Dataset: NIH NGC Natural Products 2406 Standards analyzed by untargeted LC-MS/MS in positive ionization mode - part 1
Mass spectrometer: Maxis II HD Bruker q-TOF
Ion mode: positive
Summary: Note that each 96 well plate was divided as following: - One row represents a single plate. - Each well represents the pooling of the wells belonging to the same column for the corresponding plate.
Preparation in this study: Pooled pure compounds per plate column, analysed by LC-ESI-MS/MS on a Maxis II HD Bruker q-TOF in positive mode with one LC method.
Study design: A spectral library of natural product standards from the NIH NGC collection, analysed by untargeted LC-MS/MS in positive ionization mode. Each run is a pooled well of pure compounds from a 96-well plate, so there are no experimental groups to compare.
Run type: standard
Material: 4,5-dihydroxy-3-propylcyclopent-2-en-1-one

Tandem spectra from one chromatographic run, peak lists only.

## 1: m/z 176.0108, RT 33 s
Product m/z  Relative
76.9970  4
77.9918  9
86.0050  42
86.9940  5
87.9300  5
88.0016  3
95.0101  100
95.0523  6
95.1113  7
96.0021  5
97.9945  3
102.9973  4
104.0151  36
107.0020  7
108.9652  3
116.0079  38
119.9187  4
125.0118  8
146.0084  12

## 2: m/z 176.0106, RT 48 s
Product m/z  Relative
77.0002  14
77.9899  12
86.0042  21
86.9965  3
94.8976  3
95.0103  100
95.9992  6
104.0145  35
105.0141  6
106.9968  3
116.0071  13
117.0038  8
125.0124  9
146.0085  5

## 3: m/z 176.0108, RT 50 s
Product m/z  Relative
76.9985  10
77.9899  24
85.9808  5
86.0063  54
86.9965  20
91.9400  6
94.9875  3
95.0089  100
96.0066  8
97.9968  4
104.0160  28
106.9995  9
116.0083  36
117.0042  4
125.0106  8
146.0093  6

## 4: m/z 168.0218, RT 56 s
Product m/z  Relative
91.9991  19
92.9972  38
96.9950  19
99.1101  20
100.0010  49
100.9818  17
101.0044  52
101.9960  54
102.9717  27
108.0154  100
109.0069  20
110.0096  44
119.0011  32
120.0060  12
120.9786  33
121.0035  17
131.0055  30
138.0185  43
138.9887  52
139.9919  13

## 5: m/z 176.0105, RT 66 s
Product m/z  Relative
76.9957  7
77.9887  13
78.9840  4
86.0023  24
86.9925  11
95.0092  100
97.0037  5
97.9997  10
100.9825  10
104.0145  44
106.9958  3
107.1189  5
116.0072  22
120.9647  6
138.9794  4
146.0095  15

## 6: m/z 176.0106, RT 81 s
Product m/z  Relative
76.9985  12
86.0056  35
86.9949  7
88.1158  6
95.0087  100
96.0011  18
104.0149  37
116.0044  11
125.0000  6
146.0061  8

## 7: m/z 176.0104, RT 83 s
Product m/z  Relative
76.9995  12
77.9953  14
86.0027  42
86.9941  13
87.1095  3
90.0359  3
95.0083  100
103.9858  10
104.0150  43
106.9992  7
116.0032  42
116.0744  8
116.9971  9
118.9425  5
120.0001  6
125.0087  10
136.0390  7
146.0008  18

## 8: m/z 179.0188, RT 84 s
Product m/z  Relative
101.0035  100
104.0184  11
119.0129  8
140.0123  46
142.9793  4
143.9848  12
159.0056  15
160.0102  9

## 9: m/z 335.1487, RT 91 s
Product m/z  Relative
79.0210  11
91.0527  9
93.0654  7
101.9484  17
128.9930  8
134.9540  9
137.9663  8
139.0763  34
140.0797  9
148.0306  7
157.0869  31
170.9978  9
178.9431  14
179.0679  100
188.9878  7
196.9535  16
197.9736  15
198.0783  8
215.0689  20
215.9853  12
217.0407  8
217.9777  7
218.0524  21
256.9505  6
257.9809  10
266.0965  9
317.0464  9
335.1483  8

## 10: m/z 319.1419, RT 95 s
Product m/z  Relative
81.0722  10
84.9596  100
91.0557  17
93.0687  5
102.9714  17
111.0810  17
120.9806  30
134.9871  9
137.0604  13
139.0713  8
144.0802  8
150.0563  7
154.0458  8
156.0986  10
157.0926  12
162.9736  56
180.9813  83
192.9908  8
198.9991  15
228.0447  8
240.9870  12
283.0292  7

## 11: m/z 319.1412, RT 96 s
Product m/z  Relative
83.0859  6
84.9593  75
95.0490  5
98.0301  8
102.9689  9
111.0799  8
120.9801  11
121.0611  7
139.0766  12
140.0803  11
147.9560  10
152.9905  14
154.9501  4
157.0840  8
160.0977  7
162.9739  46
163.9781  7
170.0724  8
177.0400  6
180.9866  100
198.9945  19
211.0111  7
224.0789  6
231.1360  5
240.0887  5
240.9867  31
241.0493  5

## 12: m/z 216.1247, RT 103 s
Product m/z  Relative
72.9902  4
77.0000  23
77.9968  5
86.0031  35
86.8814  5
86.9985  9
94.9648  7
95.0090  100
96.0092  16
98.9913  5
103.9900  6
104.0136  48
106.9988  24
109.9865  18
110.9868  8
113.0626  4
116.0064  31
117.0023  32
118.9916  8
121.0178  4
125.0094  15
126.0085  4
137.0045  7
146.0068  34
147.0040  18
158.0013  4
180.1036  6
198.1123  8

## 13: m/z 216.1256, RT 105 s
Product m/z  Relative
73.9712  4
76.9991  4
77.9978  10
86.0033  31
86.9954  14
91.1283  4
95.0088  100
96.0073  20
97.0057  11
104.0148  28
106.9970  8
107.9849  5
107.9991  4
108.9979  8
110.9846  4
116.0045  48
117.0033  28
117.0921  4
118.9966  8
125.0093  12
127.0070  12
129.0099  4
137.1498  5
138.1517  4
146.0066  4
147.0042  13
148.0030  7
198.1123  4

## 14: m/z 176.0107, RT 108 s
Product m/z  Relative
76.9980  9
77.9813  7
86.0034  6
86.9912  14
95.0090  100
96.0065  22
102.9597  6
104.0146  26
104.9611  4
105.0158  4
106.9995  8
116.0063  28
117.0028  4
120.9666  4
125.0098  23
146.0058  10

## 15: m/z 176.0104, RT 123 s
Product m/z  Relative
86.0055  57
86.9938  3
89.0746  4
95.0097  100
95.9995  11
104.0141  34
107.9960  4
116.0063  14
125.0130  4
146.0076  15

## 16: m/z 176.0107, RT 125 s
Product m/z  Relative
69.9922  8
72.9908  6
74.9698  4
77.9900  10
80.0089  5
82.9731  6
86.0058  40
86.1009  5
86.9950  18
88.0020  4
95.0099  100
95.9984  5
97.0064  5
103.9933  5
104.0144  37
105.0095  5
106.9775  7
107.0009  4
109.9877  3
116.0071  28
116.0769  5
146.0048  8

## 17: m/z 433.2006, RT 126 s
Product m/z  Relative
70.0658  9
83.0515  5
91.0566  4
100.0743  7
105.0691  7
116.0738  7
117.0562  8
120.0792  17
125.0609  17
128.0709  81
129.0697  12
132.0812  100
133.0830  6
143.0739  4
153.0538  6
178.0885  6
220.0729  6
240.1099  4
247.1445  4
263.1327  4
275.1391  56
290.1414  29
291.1441  6
311.0723  5
313.0721  6
340.1193  4
356.1576  6
397.1932  5

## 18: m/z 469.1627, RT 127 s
Product m/z  Relative
310.0864  4
348.0891  11
349.0976  14
391.1456  100
392.1487  17

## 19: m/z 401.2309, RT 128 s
Product m/z  Relative
72.0809  31
81.0194  10
84.0814  8
86.0954  8
98.0979  11
105.0681  8
125.0596  26
128.0683  10
144.0767  8
144.1031  8
153.0515  13
156.1077  11
162.0451  10
167.1147  8
169.1689  19
176.0673  9
189.0168  12
206.0720  9
212.1085  8
242.1155  9
243.1712  100
263.0620  10
278.0379  10
305.9683  11
323.1047  8
323.1672  9
369.1299  7
373.4024  9

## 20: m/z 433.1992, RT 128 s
Product m/z  Relative
79.0206  7
88.0370  9
91.0529  9
100.0753  19
120.0804  18
125.0393  9
125.0637  16
128.0731  60
132.0799  100
146.0533  8
166.1010  8
178.0894  7
203.1406  12
227.0645  14
255.1001  10
275.1361  33
276.1397  11
277.1506  9
283.0564  24
310.0841  12
312.1986  9
313.0717  13
314.0741  22
328.1329  11
353.2427  13
380.0882  10
399.1189  10
405.1754  11

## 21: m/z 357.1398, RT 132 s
Product m/z  Relative
79.0066  12
79.0222  60
131.0839  9
133.1033  11
135.0802  16
137.0599  64
153.0549  14
155.0907  17
157.1006  9
159.0776  13
161.0595  12
173.0923  10
174.1033  12
177.0888  9
183.0772  11
185.0573  9
188.0836  14
201.0905  17
202.0973  36
203.1051  9
217.1196  23
219.0993  21
233.1177  35
243.1004  29
247.0973  12
261.1105  69
279.0867  16
279.1235  100

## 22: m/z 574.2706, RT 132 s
Product m/z  Relative
122.0705  6
127.0467  4
137.0586  30
137.0957  5
138.0667  6
139.0578  5
151.1138  8
153.0502  9
173.0895  10
183.0674  4
190.9683  5
201.0935  6
203.1111  8
207.1360  8
217.1214  5
229.0933  6
233.1174  23
243.0950  10
261.1119  44
263.1335  4
279.1217  100
280.1290  7
296.1258  5
296.2320  4
297.1411  5
298.1087  7
338.1033  5
494.1094  4

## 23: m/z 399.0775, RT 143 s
Product m/z  Relative
79.0204  20
145.0635  5
160.0537  4
170.0347  5
175.0726  5
185.0654  3
201.0534  6
203.0680  27
231.0634  84
232.0676  8
257.0434  31
258.0479  6
259.0576  5
277.0664  9
303.0476  100
304.0509  8

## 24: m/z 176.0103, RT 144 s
Product m/z  Relative
76.9994  22
78.9934  6
86.0032  43
86.9870  16
88.0027  9
95.0085  100
95.9980  11
102.9540  5
104.0133  73
105.0146  15
116.0058  38
116.9964  7
119.9104  3
125.0111  6
146.0078  8

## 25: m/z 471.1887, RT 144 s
Product m/z  Relative
81.0705  9
103.0556  10
105.0336  10
109.0269  12
115.0544  7
116.1061  7
131.0495  15
133.0650  28
142.0833  8
161.0558  43
191.0691  16
203.0719  8
204.0359  11
205.0452  29
206.0400  9
206.0567  11
219.0215  13
219.0633  100
220.0422  8
220.0684  52
222.0292  11
223.0184  7
269.1410  12
291.1218  85
309.1301  85
310.1347  22
317.0472  8
321.1371  7

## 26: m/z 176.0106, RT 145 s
Product m/z  Relative
77.0002  7
78.9781  4
86.0031  15
86.9929  4
87.9963  10
94.8957  3
94.9726  4
95.0086  100
96.0044  7
97.9939  7
98.0678  4
104.0129  29
105.0051  3
106.9995  10
115.9894  3
116.0079  13
125.0098  19
126.0079  3
137.0202  4
146.0072  4

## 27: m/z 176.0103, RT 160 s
Product m/z  Relative
77.0682  4
77.9922  6
78.9988  4
86.0031  33
86.9953  4
95.0097  100
96.0120  4
97.9953  4
104.0137  29
107.1236  3
108.0136  4
116.0072  8
146.0114  8

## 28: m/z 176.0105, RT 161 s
Product m/z  Relative
76.9851  3
76.9996  9
77.9876  4
86.0031  34
86.9974  5
95.0089  100
96.0004  5
97.0046  5
104.0117  16
116.0063  39
137.0058  6
146.0072  8

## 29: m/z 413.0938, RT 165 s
Product m/z  Relative
79.0224  4
173.0596  3
174.0668  7
175.0741  3
201.0535  12
202.0613  10
203.0680  5
217.0860  11
229.0485  5
230.0562  11
245.0802  15
247.0607  4
257.0438  67
258.0470  9
275.0547  3
291.0861  7
317.0648  100
318.0680  11

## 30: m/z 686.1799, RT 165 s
Product m/z  Relative
203.0694  3
217.0863  5
230.0580  4
245.0798  10
257.0437  42
258.0468  4
275.0544  3
291.0863  8
317.0650  100
318.0687  15
335.0760  22

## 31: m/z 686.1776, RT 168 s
Product m/z  Relative
71.0489  7
86.0939  7
131.0493  7
175.0703  7
187.0512  9
191.0697  43
191.1174  7
192.0749  18
197.0417  10
203.0686  8
245.0805  10
247.1309  8
257.0445  100
258.0477  43
262.0982  7
281.1497  7
285.1538  7
291.0810  9
292.0831  6
293.1342  10
312.0510  7
317.0631  98
318.0705  21
335.0751  29
342.1675  7
351.2030  7
381.1859  9
651.2302  7

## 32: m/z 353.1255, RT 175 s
Product m/z  Relative
85.0288  6
119.0450  4
131.0525  5
147.0465  8
148.0572  6
160.0589  6
163.0745  24
173.0594  9
176.0346  4
189.0884  3
191.0692  100
192.0718  20
235.0826  5
252.0157  6

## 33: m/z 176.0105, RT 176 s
Product m/z  Relative
69.9874  6
76.9978  21
77.9884  4
79.0185  4
86.0030  58
87.0016  19
89.9784  7
93.9375  4
95.0081  100
95.1001  5
96.0021  51
97.9937  5
99.0055  8
104.0124  51
107.9896  5
108.9930  4
109.9898  3
116.0064  35
117.9953  5
118.0236  7
125.0127  13
152.9808  5

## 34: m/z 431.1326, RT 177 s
Product m/z  Relative
72.0854  13
118.0652  10
123.0413  10
148.0447  11
163.0773  12
174.0678  17
176.0738  12
181.0129  10
191.0681  84
201.0499  18
203.0749  10
224.0676  16
229.0374  11
237.0471  12
247.0627  36
248.1173  11
257.0431  10
264.1270  18
265.0717  46
284.0813  12
285.1340  15
293.1054  10
296.0609  10
304.0497  12
305.0770  14
310.1367  11
353.1089  100
395.1069  20

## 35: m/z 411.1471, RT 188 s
Product m/z  Relative
91.0558  57
109.0636  45
173.0602  50
193.1250  42
215.0639  94
221.9989  57
233.0989  43
252.0722  42
263.0955  60
271.0498  86
273.0873  79
275.0641  45
291.1138  48
292.0977  54
295.0953  50
295.1317  100
303.0659  93
309.1004  57
315.0412  52
318.0913  44
319.0640  74
319.0956  80
333.0783  73
337.0691  85
351.1207  84
379.1116  51
393.1314  83
393.3210  60

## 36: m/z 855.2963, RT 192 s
Product m/z  Relative
357.0942  10
369.1315  5
427.1365  23
428.1397  9
429.1526  100
430.1551  19

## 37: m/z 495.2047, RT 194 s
Product m/z  Relative
365.0615  4
367.0782  25
368.0824  4
381.0956  13
407.1470  3
423.1422  100
424.1442  21
449.1937  6
495.2003  23

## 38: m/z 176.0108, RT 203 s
Product m/z  Relative
77.0005  11
86.0036  31
95.0091  100
95.9995  9
104.0139  40
109.9916  4
116.0062  9
116.9977  4
125.0102  11
146.0080  8

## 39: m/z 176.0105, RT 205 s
Product m/z  Relative
76.9998  9
77.9792  4
86.0054  33
86.9541  5
86.9955  11
87.0358  6
95.0090  100
96.0023  14
100.9794  5
104.0139  60
109.9862  4
116.0060  16
125.0098  13
146.0082  17

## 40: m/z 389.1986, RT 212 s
Product m/z  Relative
163.0871  3
165.0180  3
167.0698  8
176.9935  4
177.0185  26
177.0573  5
195.0261  20
215.0705  4
219.0651  20
231.0669  3
233.0801  77
234.0846  7
237.0734  11
249.0698  3
275.1259  100
276.1273  9
305.1337  6
317.1366  96
318.1387  16
329.1439  3
347.1857  15

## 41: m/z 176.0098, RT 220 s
Product m/z  Relative
76.9968  8
79.0218  4
85.1212  3
86.0061  25
86.9946  7
94.9841  5
95.0093  100
95.9912  4
96.0054  5
97.9953  10
104.0145  50
104.1275  5
106.9392  9
108.9106  5
116.0055  22
118.9447  3
119.9993  4
125.0111  21
137.0035  4
146.0086  5
146.9975  5

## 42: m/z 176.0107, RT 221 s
Product m/z  Relative
77.9820  6
85.9344  7
86.0046  30
86.9936  10
95.0083  100
95.9996  10
96.9980  5
100.9784  4
104.0152  36
110.9827  4
116.0055  15
117.9940  5
118.9490  5
119.9171  3
134.9765  5
146.0071  7

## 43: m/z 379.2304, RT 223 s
Product m/z  Relative
91.0534  100
92.0599  25
105.0710  92
125.0978  8
137.0596  25
147.0775  9
150.0731  8
151.0750  8
161.0614  11
175.0715  15
179.0836  12
191.0309  8
191.1019  8
196.0896  8
199.0766  10
226.0972  13
241.1202  96
242.1248  19
267.1410  18
269.1209  9
297.1481  19
298.1452  8
301.2157  8
305.1532  20
319.1841  8
331.0623  10
361.2152  9
379.2305  18

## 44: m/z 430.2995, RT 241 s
Product m/z  Relative
91.0527  9
104.9559  11
123.0404  5
131.0885  9
137.0593  12
146.0721  9
153.0663  8
167.0860  6
175.1465  8
178.0950  14
214.1155  6
221.1775  30
226.1017  8
241.1208  100
242.1227  9
281.0814  12
310.3116  7
341.1216  5
359.1086  4
381.2568  9

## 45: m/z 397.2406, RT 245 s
Product m/z  Relative
91.0554  43
95.0848  8
109.1007  11
119.0581  5
137.0545  6
150.0720  7
159.0562  6
163.0745  5
173.0961  6
179.0859  8
183.1221  7
188.0912  7
194.0773  6
199.0686  6
215.1078  5
229.1187  5
231.0645  10
241.1212  100
242.1259  18
253.1146  5
265.1551  5
271.1329  5
295.1599  6
307.1759  7
308.1642  5
319.2204  5
379.2100  6
381.2372  12

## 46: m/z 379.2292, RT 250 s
Product m/z  Relative
91.0556  96
92.0575  7
95.0403  6
95.0862  9
107.0480  7
115.0562  7
119.0453  8
121.1022  11
137.0619  12
146.0713  14
148.0249  6
150.0649  16
158.0739  6
161.0576  9
163.0706  10
167.0921  7
181.0569  8
182.0761  6
183.1155  9
193.1022  8
195.0780  6
197.1013  10
224.0835  6
228.1076  9
241.1231  100
257.1157  16
269.1214  7
352.2310  7

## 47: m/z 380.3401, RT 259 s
Product m/z  Relative
79.0546  9
81.0969  8
91.0244  6
91.0544  48
105.0436  8
105.0703  39
109.0995  7
119.0742  9
135.1183  17
137.0587  19
143.0888  10
147.0458  9
148.0492  8
162.0659  19
166.0817  8
176.0775  7
181.0636  7
181.1073  13
189.0872  8
195.1235  10
213.1234  10
226.1374  22
241.1219  100
242.1238  19
270.1596  8
280.1385  10
305.0667  7
307.1671  7

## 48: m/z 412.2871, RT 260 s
Product m/z  Relative
91.0545  27
92.0609  3
105.0698  4
109.1023  3
241.1222  100
242.1274  11
363.2334  5

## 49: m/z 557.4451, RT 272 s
Product m/z  Relative
71.0531  11
81.0706  37
83.0837  12
95.0864  17
97.1005  18
109.1031  23
111.0833  11
119.0824  13
121.1021  35
125.0966  9
135.1195  17
145.1020  16
147.1191  15
149.1332  15
157.1229  10
199.1723  11
205.1958  19
217.1968  22
223.2046  11
233.1884  9
251.2033  9
269.2093  34
287.2227  100
288.2220  18
503.4130  61
504.4083  12
521.4280  16
522.4245  10

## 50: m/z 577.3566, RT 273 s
Product m/z  Relative
91.0546  8
189.0555  5
237.0905  3
267.1028  100
268.1058  17
285.1120  11
321.1501  7
339.1599  72
340.1616  13
357.1724  4

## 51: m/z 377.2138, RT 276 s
Product m/z  Relative
93.0337  6
121.0256  4
149.0230  100
150.0186  4
163.0403  3
167.0321  30
253.0855  13
295.1286  6
